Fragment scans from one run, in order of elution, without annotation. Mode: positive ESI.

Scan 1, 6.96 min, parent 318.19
95.1058; 5 | 97.0552; 14 | 99.0416; 18 | 101.0791; 7 | 109.0702; 6 | 111.1146; 5
113.0956; 8 | 115.0884; 8 | 123.1448; 4 | 124.9765; 4 | 127.0859; 5 | 157.0428; 33
165.0958; 4 | 169.0637; 7 | 243.0648; 7 | 283.1536; 8 | 301.1785; 100

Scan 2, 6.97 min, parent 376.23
99.0632; 35 | 111.0618; 6 | 113.1282; 14 | 115.0832; 5 | 123.0797; 8 | 125.1196; 5
141.1514; 5 | 157.1245; 45 | 169.1537; 9 | 299.2630; 6 | 313.1473; 5 | 316.2314; 5
317.2029; 4 | 325.3586; 4 | 341.1986; 32 | 357.3435; 7 | 358.3500; 35 | 359.1714; 100

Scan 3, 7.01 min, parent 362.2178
99.0587; 15 | 109.1012; 5 | 157.1130; 9 | 181.1976; 5 | 285.2371; 4 | 287.1160; 4
302.2628; 8 | 307.1276; 4 | 326.6536; 6 | 327.2989; 6 | 334.3469; 7 | 343.4182; 6
344.2782; 37 | 345.1968; 100

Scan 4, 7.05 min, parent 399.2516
98.9842; 9 | 101.0960; 13 | 125.0001; 5 | 143.0107; 19 | 199.0733; 100 | 243.0998; 5
299.1624; 22

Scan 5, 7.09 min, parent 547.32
359.2108; 4 | 361.3588; 5 | 374.3336; 7 | 403.1539; 6 | 417.3284; 18 | 433.4358; 4
459.3237; 14 | 470.4507; 6 | 473.3587; 5 | 485.5454; 12 | 486.7163; 6 | 487.4355; 21
489.3135; 15 | 501.4655; 9 | 503.3239; 10 | 511.4897; 11 | 512.4216; 12 | 528.6570; 19
529.4153; 100 | 530.3853; 98 | 536.4934; 5 | 538.3878; 5

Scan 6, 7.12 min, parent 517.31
123.0468; 7 | 253.1853; 7 | 255.0992; 8 | 311.1554; 7 | 327.2125; 7 | 385.2612; 7
387.2608; 22 | 413.2614; 7 | 417.1610; 8 | 429.2463; 30 | 441.2910; 8 | 443.2418; 10
457.1734; 33 | 459.2631; 15 | 471.3568; 12 | 473.2447; 9 | 481.5007; 11 | 482.3516; 15
498.7113; 14 | 499.3585; 100 | 500.2664; 63 | 508.7616; 7

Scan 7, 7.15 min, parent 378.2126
85.0090; 12 | 95.0893; 22 | 97.0501; 31 | 99.0867; 46 | 101.0871; 30 | 109.0436; 16
111.0757; 35 | 113.1247; 26 | 115.0774; 43 | 123.1562; 24 | 141.1545; 21 | 142.1322; 12
155.1349; 13 | 157.0849; 32 | 171.1386; 11 | 248.2686; 44 | 290.1364; 15 | 318.1688; 26
343.2122; 15 | 360.2997; 96 | 361.2659; 100 | 369.2804; 11

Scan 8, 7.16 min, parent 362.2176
97.1096; 11 | 99.0637; 18 | 109.1181; 5 | 113.1330; 12 | 115.1008; 6 | 123.1240; 9
137.1158; 4 | 157.1612; 15 | 169.1740; 3 | 177.1274; 4 | 181.2014; 5 | 215.1250; 6
260.2161; 4 | 285.3112; 3 | 287.2569; 4 | 302.1921; 9 | 303.2914; 4 | 307.2153; 4
327.2320; 10 | 343.6912; 10 | 345.2896; 68 | 362.2203; 100

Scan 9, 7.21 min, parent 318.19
97.0741; 14 | 99.0363; 24 | 101.0207; 9 | 109.1255; 6 | 113.0429; 8 | 115.0697; 8
123.1211; 6 | 125.0572; 4 | 127.1137; 6 | 141.0981; 4 | 143.1059; 4 | 157.0540; 40
169.0988; 10 | 243.0451; 10 | 283.1163; 14 | 300.2308; 13 | 301.1311; 100

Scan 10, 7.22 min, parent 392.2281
97.1265; 17 | 99.0204; 30 | 109.0478; 13 | 113.1012; 27 | 115.1429; 13 | 122.9790; 16
149.0223; 18 | 153.1923; 10 | 157.0018; 27 | 169.1423; 9 | 262.2544; 16 | 280.2155; 22
329.1561; 9 | 332.1574; 18 | 333.1859; 13 | 334.2780; 9 | 356.3588; 13 | 357.1184; 36
364.4411; 9 | 373.3314; 12 | 374.2987; 100 | 375.1949; 94

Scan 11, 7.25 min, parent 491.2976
113.1431; 14 | 123.1342; 11 | 141.0753; 8 | 157.1148; 19 | 169.1245; 8 | 248.2458; 10
362.2667; 34 | 403.4333; 14 | 404.4790; 14 | 417.3971; 7 | 431.4117; 8 | 432.3317; 20
434.1947; 7 | 445.3647; 7 | 446.3566; 11 | 447.3339; 14 | 456.4721; 11 | 457.2801; 25
473.3933; 29 | 474.4119; 100 | 475.2344; 73 | 483.9284; 15

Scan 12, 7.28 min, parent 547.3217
265.2450; 4 | 289.1634; 4 | 361.2130; 5 | 403.2690; 5 | 417.3253; 22 | 433.3876; 5
459.3392; 16 | 471.2869; 5 | 473.3904; 5 | 485.5217; 10 | 487.2976; 27 | 489.4160; 10
501.4449; 6 | 503.4059; 7 | 511.3340; 9 | 512.2153; 19 | 528.8412; 28 | 529.4720; 100
530.3952; 71 | 538.9976; 5

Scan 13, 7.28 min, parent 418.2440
109.1014; 5 | 123.0807; 10 | 307.1110; 5 | 331.2971; 5 | 335.8300; 4 | 360.8396; 100
401.3058; 8 | 402.0571; 9

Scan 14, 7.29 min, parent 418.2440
123.1167; 7 | 275.1306; 5 | 293.1027; 5 | 331.2828; 14 | 345.1905; 5 | 357.3819; 5
359.1454; 20 | 361.2383; 10 | 363.1965; 40 | 373.3845; 10 | 375.2901; 6 | 377.2550; 5
383.3552; 8 | 384.2532; 6 | 401.2389; 100 | 402.2154; 23

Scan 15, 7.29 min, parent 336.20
93.9207; 37 | 95.8999; 32 | 97.0642; 47 | 99.0441; 47 | 101.0599; 47 | 113.0605; 39
115.0762; 60 | 123.0802; 79 | 134.0569; 40 | 137.0973; 57 | 222.1996; 36 | 276.1309; 39
308.1106; 33 | 318.2062; 100 | 318.2478; 74 | 318.2898; 34

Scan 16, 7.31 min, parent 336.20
97.1263; 6 | 123.1492; 8 | 131.1026; 5 | 137.1678; 5 | 140.9892; 7 | 162.1865; 5
181.2151; 6 | 206.2522; 6 | 218.1720; 6 | 222.1775; 7 | 248.2664; 6 | 251.1790; 6
273.2035; 5 | 276.2520; 14 | 278.2529; 11 | 285.1595; 5 | 290.2488; 11 | 292.2887; 5
294.8750; 7 | 300.2277; 10 | 318.2117; 100 | 319.1382; 42

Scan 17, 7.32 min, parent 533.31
195.1798; 4 | 303.2758; 4 | 329.1481; 8 | 403.2780; 17 | 415.9383; 7 | 419.3288; 4
433.3666; 7 | 445.2841; 12 | 457.3616; 5 | 459.2981; 5 | 471.4995; 6 | 472.8986; 5
473.5110; 32 | 475.1248; 24 | 477.3622; 8 | 487.5528; 10 | 489.3743; 7 | 497.4331; 9
498.3938; 12 | 515.3445; 100 | 516.3680; 26 | 524.8771; 41

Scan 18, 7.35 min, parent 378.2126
85.1092; 10 | 95.0577; 18 | 97.1284; 29 | 99.1207; 43 | 101.0424; 18 | 109.1246; 13
111.1000; 24 | 113.0346; 41 | 115.1025; 44 | 123.1214; 34 | 125.1525; 10 | 141.0952; 15
142.1364; 19 | 155.1251; 12 | 157.0117; 37 | 159.1159; 11 | 171.1319; 10 | 231.2254; 15
248.1613; 52 | 342.3694; 15 | 360.3414; 100 | 361.3107; 60

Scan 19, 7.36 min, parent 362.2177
95.1074; 6 | 97.1066; 14 | 101.0810; 8 | 109.1342; 5 | 113.0371; 21 | 115.0703; 11
123.1543; 8 | 139.1245; 6 | 157.0880; 15 | 181.1133; 5 | 192.1738; 4 | 275.1095; 6
287.2572; 5 | 299.1913; 6 | 302.1337; 13 | 307.0449; 7 | 317.2592; 5 | 327.2644; 18
334.0460; 6 | 343.3610; 4 | 344.3306; 34 | 345.1641; 100

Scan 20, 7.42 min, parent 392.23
97.0981; 12 | 99.0607; 34 | 113.1251; 24 | 115.1317; 10 | 123.1501; 16 | 125.1210; 10
127.1667; 9 | 141.1472; 9 | 149.0617; 19 | 153.1494; 10 | 157.0765; 25 | 262.1942; 9
279.2798; 14 | 280.2226; 19 | 329.2039; 12 | 332.2335; 13 | 356.3648; 13 | 357.2668; 37
373.3312; 18 | 374.3564; 100 | 375.2080; 94 | 384.3560; 14

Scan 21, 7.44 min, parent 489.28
319.2445; 5 | 357.2460; 5 | 359.2275; 15 | 369.2211; 5 | 377.2309; 5 | 389.1166; 5
401.2966; 14 | 412.1305; 5 | 413.3369; 5 | 429.2974; 16 | 430.2756; 5 | 431.2314; 10
433.2900; 5 | 443.4171; 7 | 445.0298; 9 | 453.2516; 16 | 454.3044; 11 | 461.4136; 5
470.5138; 9 | 471.3620; 100 | 472.3098; 44 | 480.8156; 51

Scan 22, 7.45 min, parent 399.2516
199.0555; 16 | 299.1442; 100 | 381.2761; 6

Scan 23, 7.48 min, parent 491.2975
111.1053; 17 | 123.0495; 11 | 157.0994; 10 | 213.2290; 5 | 248.2157; 9 | 362.2215; 32
403.3500; 12 | 404.4077; 11 | 417.3109; 5 | 425.4420; 8 | 429.5153; 5 | 432.2048; 32
433.3177; 7 | 434.3888; 11 | 436.3306; 6 | 446.4799; 9 | 447.4537; 12 | 457.3572; 21
473.4248; 30 | 474.4363; 100 | 475.3057; 74 | 484.0078; 16

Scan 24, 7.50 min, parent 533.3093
319.2361; 5 | 343.1433; 5 | 389.2039; 5 | 401.2032; 5 | 403.3015; 17 | 419.1992; 5
433.3269; 10 | 445.3020; 14 | 459.3069; 6 | 471.3750; 10 | 473.1688; 29 | 474.0392; 8
475.1542; 22 | 487.2178; 10 | 489.4594; 6 | 497.2702; 11 | 498.3947; 9 | 515.2788; 100
516.2923; 29 | 524.8211; 42 | 525.4308; 8 | 527.3632; 5

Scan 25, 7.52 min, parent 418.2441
123.0779; 6 | 127.1087; 5 | 137.1821; 5 | 165.1613; 5 | 275.2147; 6 | 305.2050; 4
319.3149; 5 | 331.3193; 12 | 359.1820; 14 | 361.2144; 11 | 363.2186; 32 | 373.2236; 10
375.2478; 5 | 383.3232; 11 | 384.3550; 6 | 401.3368; 100 | 402.2428; 25

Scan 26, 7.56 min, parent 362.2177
97.1170; 14 | 111.1080; 7 | 115.1282; 8 | 123.1131; 13 | 132.1659; 4 | 137.1597; 5
141.1710; 5 | 157.0699; 17 | 215.1671; 5 | 302.2014; 7 | 303.1549; 5 | 317.1031; 6
327.2252; 9 | 344.3152; 34 | 345.1676; 100

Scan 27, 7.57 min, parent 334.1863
95.1281; 13 | 97.0609; 55 | 99.0778; 19 | 101.1083; 54 | 109.0929; 24 | 113.0650; 25
123.0851; 20 | 131.0249; 11 | 139.0458; 12 | 141.1588; 12 | 149.1055; 29 | 155.1259; 14
157.0149; 31 | 167.1262; 25 | 169.1904; 37 | 171.1131; 35 | 215.1477; 14 | 257.0063; 13
271.2160; 14 | 299.1432; 32 | 316.2266; 82 | 317.2068; 100

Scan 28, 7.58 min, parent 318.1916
95.1089; 4 | 97.0706; 12 | 99.0219; 21 | 101.0361; 5 | 109.1035; 6 | 111.0811; 5
113.0133; 8 | 115.0698; 7 | 123.0851; 5 | 141.0299; 5 | 157.0271; 31 | 165.0765; 5
169.0714; 10 | 243.0944; 6 | 283.1529; 8 | 301.1395; 100

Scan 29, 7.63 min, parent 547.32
289.0691; 5 | 345.2164; 4 | 377.0796; 4 | 415.2390; 6 | 417.1724; 31 | 429.2367; 4
433.3320; 5 | 447.2687; 7 | 459.3154; 8 | 471.3506; 5 | 473.3490; 6 | 485.3451; 5
486.7587; 7 | 487.3611; 20 | 489.2625; 15 | 501.4075; 8 | 503.2856; 8 | 511.2925; 8
512.2590; 6 | 528.6297; 12 | 529.3982; 100 | 530.2926; 61

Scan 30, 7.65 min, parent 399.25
199.0716; 15 | 299.1666; 100 | 381.2799; 8 | 399.2463; 13

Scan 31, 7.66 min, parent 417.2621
99.1086; 14 | 111.1209; 7 | 113.1316; 9 | 123.1511; 7 | 125.0956; 6 | 127.1179; 5
157.1755; 12 | 169.1033; 5 | 288.2787; 6 | 330.3412; 4 | 341.2107; 19 | 355.3039; 6
358.1901; 11 | 360.4205; 5 | 367.2730; 8 | 373.2828; 8 | 383.3235; 26 | 400.3498; 46
401.2250; 100 | 409.8844; 4

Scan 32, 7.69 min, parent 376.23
97.0734; 11 | 99.0514; 28 | 109.1419; 5 | 111.1089; 6 | 113.1276; 9 | 115.1284; 5
123.0850; 8 | 125.0273; 6 | 141.1854; 5 | 157.0451; 43 | 169.1569; 8 | 171.2013; 5
299.3041; 8 | 313.0808; 4 | 316.1720; 7 | 317.0323; 5 | 341.1349; 30 | 358.4277; 31
359.1977; 100

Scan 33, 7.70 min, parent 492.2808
109.1472; 5 | 111.1410; 6 | 113.0258; 8 | 123.1122; 8 | 157.0436; 9 | 248.1332; 4
362.2527; 16 | 403.4552; 7 | 404.2939; 6 | 425.3181; 4 | 429.4301; 5 | 432.3516; 21
434.3293; 9 | 446.3792; 4 | 447.3783; 7 | 456.4351; 5 | 457.2665; 18 | 473.4894; 27
474.3863; 65 | 475.2358; 38 | 483.9659; 9 | 492.2798; 100

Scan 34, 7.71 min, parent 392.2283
97.1233; 21 | 99.0402; 19 | 101.0121; 11 | 111.1276; 14 | 113.0345; 30 | 115.0973; 12
123.0859; 18 | 149.0038; 21 | 157.1302; 20 | 167.0780; 10 | 262.1227; 18 | 280.2006; 18
315.2039; 10 | 329.1699; 15 | 332.2955; 19 | 334.2499; 10 | 341.0911; 13 | 356.3089; 16
357.2409; 31 | 373.3815; 23 | 374.2908; 97 | 375.1510; 100

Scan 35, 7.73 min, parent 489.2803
283.0512; 5 | 331.2123; 5 | 357.0778; 7 | 359.1904; 11 | 375.3514; 5 | 377.1994; 10
385.2982; 5 | 391.0618; 4 | 401.2939; 15 | 414.9388; 9 | 429.2015; 11 | 431.3810; 12
433.3355; 6 | 443.3444; 12 | 444.3322; 5 | 445.2478; 8 | 453.3636; 8 | 454.2610; 13
471.2562; 100 | 472.1832; 44 | 478.0443; 4 | 480.8594; 45

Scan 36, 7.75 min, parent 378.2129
97.1033; 52 | 99.1265; 49 | 101.0902; 26 | 109.1118; 12 | 111.1301; 26 | 113.0607; 41
115.1301; 68 | 123.1639; 41 | 137.1145; 13 | 141.0286; 21 | 155.1898; 13 | 157.1296; 47
195.1410; 20 | 248.2062; 36 | 318.2027; 21 | 320.2137; 21 | 332.3891; 11 | 342.3534; 12
343.1646; 17 | 359.2709; 12 | 360.2249; 100 | 361.2687; 74

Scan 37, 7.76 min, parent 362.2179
97.0199; 18 | 99.0988; 12 | 101.0956; 11 | 111.1372; 11 | 113.0584; 18 | 115.1197; 7
123.0790; 10 | 141.0999; 5 | 157.0866; 14 | 301.1715; 4 | 326.2713; 4 | 327.2445; 9
344.1950; 30 | 345.1761; 100

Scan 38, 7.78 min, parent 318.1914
97.0629; 11 | 99.0637; 19 | 101.0456; 7 | 109.1455; 7 | 113.0852; 8 | 115.1134; 9
123.1235; 4 | 125.1010; 4 | 127.1100; 6 | 141.1356; 6 | 143.1303; 4 | 157.0615; 33
169.0782; 9 | 243.1713; 7 | 283.2234; 9 | 301.1266; 100

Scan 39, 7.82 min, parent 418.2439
123.1532; 5 | 265.1634; 4 | 275.2084; 7 | 289.0919; 5 | 305.2230; 4 | 331.3119; 12
345.1722; 4 | 357.4005; 5 | 359.2774; 13 | 361.4316; 5 | 363.1717; 19 | 373.3678; 10
375.2127; 7 | 383.3112; 8 | 384.2308; 7 | 391.2075; 6 | 400.6852; 11 | 401.3290; 100
402.2300; 27

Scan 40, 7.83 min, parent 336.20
92.9800; 29 | 115.0750; 39 | 123.0798; 71 | 138.0951; 33 | 164.1075; 71 | 196.0049; 34
204.1366; 42 | 205.1490; 38 | 218.1550; 40 | 270.7677; 29 | 300.1886; 37 | 318.1704; 43
318.2082; 100 | 318.2426; 54

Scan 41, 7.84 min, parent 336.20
95.1265; 6 | 99.0515; 6 | 111.0584; 5 | 113.0696; 8 | 115.0764; 5 | 123.1560; 12
131.1221; 5 | 155.1191; 8 | 157.0371; 5 | 179.1692; 6 | 204.2184; 9 | 222.2230; 12
248.2212; 5 | 274.3191; 6 | 276.0787; 16 | 278.2943; 10 | 285.2954; 8 | 300.2469; 11
301.2581; 9 | 308.3119; 6 | 318.3436; 100 | 319.2794; 39

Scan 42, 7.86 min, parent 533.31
245.2128; 6 | 255.1910; 7 | 375.2551; 7 | 401.2780; 7 | 403.2773; 17 | 415.8870; 6
435.1703; 7 | 445.3217; 13 | 457.3060; 6 | 473.2126; 40 | 474.0452; 6 | 475.1789; 26
487.3943; 10 | 489.3325; 7 | 497.4240; 12 | 498.4195; 14 | 514.6280; 12 | 515.4265; 100
516.3194; 34 | 522.0157; 6 | 524.7881; 44 | 525.4563; 10

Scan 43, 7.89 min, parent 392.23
99.0294; 31 | 109.0999; 14 | 113.0540; 26 | 115.1294; 9 | 123.0601; 15 | 127.0138; 8
131.1141; 9 | 149.1076; 14 | 157.0932; 26 | 167.0629; 12 | 262.1011; 15 | 279.1331; 15
280.2508; 30 | 304.2540; 11 | 329.3359; 11 | 332.3376; 14 | 341.2221; 16 | 346.3884; 8
357.1831; 37 | 373.4030; 20 | 374.2979; 98 | 375.2113; 100

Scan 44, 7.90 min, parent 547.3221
271.1771; 5 | 300.2430; 5 | 341.1138; 5 | 359.3116; 5 | 401.2712; 5 | 403.3310; 5
417.2079; 16 | 447.1596; 6 | 453.3114; 6 | 459.3916; 19 | 471.3569; 6 | 475.3078; 5
485.4707; 8 | 487.3996; 17 | 489.3705; 15 | 501.4504; 10 | 502.8200; 6 | 511.3993; 13
512.3120; 18 | 528.5281; 12 | 529.4131; 100 | 530.4263; 58

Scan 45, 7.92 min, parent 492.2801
111.0446; 15 | 113.1200; 12 | 123.0990; 19 | 137.1129; 9 | 157.0665; 15 | 248.0659; 7
362.2491; 28 | 403.4383; 12 | 404.4371; 16 | 425.2095; 9 | 429.4629; 10 | 432.1084; 32
433.2902; 7 | 434.3648; 8 | 447.3499; 16 | 448.3710; 8 | 457.2606; 27 | 462.3915; 8
473.4335; 34 | 474.4059; 100 | 475.3319; 66 | 483.7736; 22

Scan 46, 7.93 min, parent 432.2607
123.0544; 5 | 275.2788; 7 | 303.3184; 5 | 319.1729; 4 | 320.9847; 6 | 322.9875; 6
333.3695; 7 | 345.3178; 7 | 359.3267; 4 | 373.2585; 15 | 375.2729; 12 | 387.4098; 10
389.2389; 6 | 397.3873; 12 | 398.2430; 5 | 415.3032; 100 | 416.3062; 68 | 424.9757; 8

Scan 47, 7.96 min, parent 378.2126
85.1075; 14 | 99.0844; 55 | 101.0755; 18 | 111.1340; 26 | 113.1465; 31 | 115.1342; 37
123.1237; 34 | 127.1107; 9 | 139.1649; 7 | 141.1218; 16 | 142.1414; 12 | 155.1634; 15
157.1280; 40 | 169.1557; 10 | 204.1409; 8 | 248.2160; 35 | 289.2376; 9 | 318.1858; 23
332.3422; 10 | 342.3140; 9 | 360.1229; 100 | 361.2942; 83

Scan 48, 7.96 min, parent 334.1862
97.0870; 28 | 99.0744; 6 | 101.0918; 31 | 113.1119; 33 | 125.1356; 6 | 131.1320; 8
155.1759; 6 | 157.1456; 18 | 167.1797; 21 | 169.2162; 18 | 171.1360; 37 | 204.1797; 8
215.1382; 10 | 234.1980; 6 | 243.2378; 9 | 257.1972; 7 | 271.2071; 7 | 274.1452; 9
290.2352; 7 | 299.2491; 9 | 316.2213; 59 | 317.1997; 100

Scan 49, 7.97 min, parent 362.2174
95.0543; 9 | 99.0839; 15 | 101.0764; 10 | 111.0901; 8 | 113.0919; 13 | 115.1030; 8
123.0555; 7 | 137.1591; 4 | 141.0254; 4 | 157.1410; 16 | 171.0906; 4 | 181.2080; 4
232.0822; 9 | 302.1111; 7 | 320.2641; 4 | 327.1901; 7 | 343.2607; 6 | 344.3840; 33
345.1550; 100

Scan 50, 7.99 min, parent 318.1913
95.0254; 4 | 97.0726; 13 | 99.0322; 21 | 101.0642; 5 | 109.0300; 5 | 113.0534; 9
115.0506; 7 | 123.0319; 6 | 127.0227; 6 | 157.0006; 33 | 169.0744; 8 | 243.0658; 7
283.0736; 11 | 300.3094; 13 | 301.1454; 100

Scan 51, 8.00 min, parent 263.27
104.9923; 13 | 132.1384; 100 | 203.1068; 4 | 245.1169; 5 | 245.1538; 11 | 245.2266; 4

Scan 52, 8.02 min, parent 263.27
132.1068; 100 | 245.1872; 34

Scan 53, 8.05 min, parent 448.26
85.0628; 9 | 97.1109; 14 | 99.0063; 27 | 109.0724; 9 | 111.0213; 9 | 113.0882; 10
115.0616; 13 | 123.0281; 16 | 125.1308; 7 | 141.0791; 37 | 157.1006; 10 | 165.1824; 7
169.1035; 21 | 289.1779; 17 | 290.1762; 37 | 318.2082; 42 | 371.1428; 13 | 403.3052; 12
413.2316; 24 | 430.4384; 55 | 431.2528; 100 | 432.3344; 8

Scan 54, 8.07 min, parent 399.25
199.0672; 15 | 299.1586; 100 | 381.2719; 9

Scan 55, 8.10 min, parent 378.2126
97.0390; 55 | 99.0971; 48 | 101.1165; 26 | 111.0422; 31 | 113.0647; 40 | 115.0949; 38
123.0776; 48 | 125.1057; 17 | 141.0685; 25 | 157.1247; 42 | 171.0353; 12 | 181.0970; 12
195.1072; 15 | 196.2318; 19 | 248.1627; 27 | 311.0508; 19 | 318.0980; 30 | 319.3545; 11
342.3521; 17 | 343.2271; 12 | 360.3988; 100 | 361.2222; 68

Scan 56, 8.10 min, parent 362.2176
97.0592; 19 | 99.0986; 23 | 101.0940; 12 | 109.0913; 7 | 111.1158; 8 | 113.0047; 15
115.1261; 10 | 123.0646; 13 | 132.1692; 6 | 139.0296; 8 | 141.1766; 8 | 156.9801; 18
180.9978; 11 | 215.1349; 6 | 232.0758; 8 | 295.2055; 5 | 302.2255; 8 | 317.1905; 6
326.2554; 7 | 327.1936; 6 | 344.3469; 35 | 345.1672; 100

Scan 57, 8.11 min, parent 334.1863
97.0478; 31 | 99.0686; 17 | 101.0957; 33 | 109.0859; 20 | 111.1153; 17 | 113.1288; 24
115.1540; 26 | 141.1605; 14 | 148.9764; 10 | 155.1611; 10 | 157.0665; 10 | 167.1879; 15
169.1523; 25 | 171.1528; 13 | 187.2332; 11 | 204.1824; 12 | 274.1275; 20 | 290.2517; 12
299.2975; 16 | 306.2485; 17 | 316.2567; 58 | 317.2414; 100

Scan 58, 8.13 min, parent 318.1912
97.0819; 11 | 99.0632; 23 | 101.0688; 7 | 109.1161; 5 | 111.0361; 5 | 113.0362; 8
115.0408; 10 | 123.0612; 6 | 125.0250; 6 | 127.0836; 5 | 157.0622; 43 | 165.0882; 5
169.0163; 11 | 243.1608; 8 | 283.1554; 8 | 300.1668; 11 | 301.1707; 100

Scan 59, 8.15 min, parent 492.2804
113.0291; 7 | 123.0596; 8 | 137.1293; 5 | 157.0567; 13 | 362.2776; 25 | 403.3702; 4
404.4556; 5 | 417.2149; 5 | 432.3408; 13 | 434.3963; 5 | 439.3979; 6 | 441.2486; 5
447.4258; 5 | 448.3264; 4 | 456.5381; 9 | 457.2767; 16 | 473.4920; 16 | 474.4442; 70
475.3750; 34 | 483.2281; 5 | 484.0578; 10 | 492.2820; 100

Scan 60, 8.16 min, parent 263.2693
104.9924; 11 | 123.0804; 4 | 132.1385; 100 | 137.0964; 5 | 217.1591; 5 | 245.1176; 5
245.1535; 7 | 245.2268; 5

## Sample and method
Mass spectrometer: LTQ Velos ETD
Run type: blank
Method: LC-MS/MS lipidomics positive mode
Title: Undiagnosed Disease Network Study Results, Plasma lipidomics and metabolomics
